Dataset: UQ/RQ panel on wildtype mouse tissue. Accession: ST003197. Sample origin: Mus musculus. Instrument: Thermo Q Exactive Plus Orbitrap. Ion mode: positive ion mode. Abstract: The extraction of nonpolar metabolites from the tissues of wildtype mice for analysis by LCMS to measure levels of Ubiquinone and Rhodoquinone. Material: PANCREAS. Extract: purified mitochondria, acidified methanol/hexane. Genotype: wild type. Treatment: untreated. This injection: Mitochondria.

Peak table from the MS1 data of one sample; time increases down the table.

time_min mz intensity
2.92 862.545 5.9e4
2.92 886.530 4.5e4
2.92 933.534 2.6e4
2.92 773.627 3.5e4
2.92 918.544 3.4e4
2.92 932.511 3.2e4
2.92 788.857 5.5e4
2.92 879.582 4.5e4
2.92 953.778 2.4e4
2.92 907.614 4.5e4
2.93 890.615 3.4e4
2.93 802.652 3.0e4
2.93 601.513 3.0e4
2.93 861.522 2.9e4
2.93 829.550 3.6e4
2.93 857.579 3.6e4
2.93 929.576 2.5e4
2.94 803.521 3.9e4
2.94 820.604 3.8e4
2.95 844.518 3.2e4
2.95 824.617 2.6e4
2.95 864.536 3.0e4
2.95 932.489 2.6e4
2.95 893.474 2.6e4
2.95 834.239 2.3e4
2.96 946.582 3.0e4
2.96 851.575 2.7e4
2.96 882.508 2.4e4
2.97 719.553 4.7e4
2.97 797.579 3.1e4
2.97 932.499 2.4e4
2.98 828.534 3.9e4
2.98 820.587 3.3e4
2.98 926.522 3.5e4
2.99 912.583 3.3e4
2.99 804.558 3.0e4
2.99 942.485 2.7e4
3.00 862.536 6.6e4
3.00 817.673 2.9e4
3.00 856.599 2.9e4
3.00 815.682 7.4e4
3.00 835.603 5.0e4
3.00 788.858 2.6e4
3.01 892.481 2.7e4
3.01 893.447 2.4e4
3.05 907.594 4.3e4
3.06 890.621 3.5e4
3.07 732.567 5.7e4
3.07 863.546 4.6e4
3.08 861.522 4.7e4
3.08 822.546 2.8e4
3.08 828.520 2.8e4
3.08 932.509 2.4e4
3.10 891.469 3.2e4
3.13 630.548 6.6e4
3.13 836.283 3.1e4
3.13 733.568 2.3e4
3.16 804.546 2.4e4
3.17 833.583 2.7e4
3.18 957.523 3.1e4
3.18 890.591 3.0e4
3.18 742.543 2.4e4
3.20 907.627 4.3e4
3.20 834.251 2.9e4
3.21 798.530 2.8e4
3.22 816.573 3.6e4
3.24 815.700 7.4e4
3.24 826.580 3.6e4
3.24 852.550 2.5e4
3.25 878.550 4.5e4
3.25 873.576 2.4e4
3.28 890.619 3.2e4
3.28 656.567 2.7e4
3.29 817.674 2.6e4
3.29 804.561 2.6e4
3.34 822.540 2.5e4
3.36 708.499 2.8e4
3.39 864.541 3.4e4
3.39 656.567 2.7e4
3.41 931.517 3.1e4
3.42 892.451 2.7e4
3.43 893.452 2.9e4
3.45 772.606 6.3e4
3.48 749.594 4.4e4
3.48 882.517 2.7e4
3.50 815.682 7.5e4
3.50 822.547 2.7e4
3.52 907.524 3.4e4
3.55 892.478 2.5e4
3.57 863.545 4.3e4
3.57 843.577 2.4e4
3.59 816.692 5.0e4
3.60 828.524 2.9e4
3.65 863.553 4.2e4
3.65 890.624 2.8e4
3.66 772.594 6.3e4
3.67 880.489 6.6e4
3.68 814.543 6.7e4
3.68 816.572 4.1e4
3.68 834.247 2.7e4
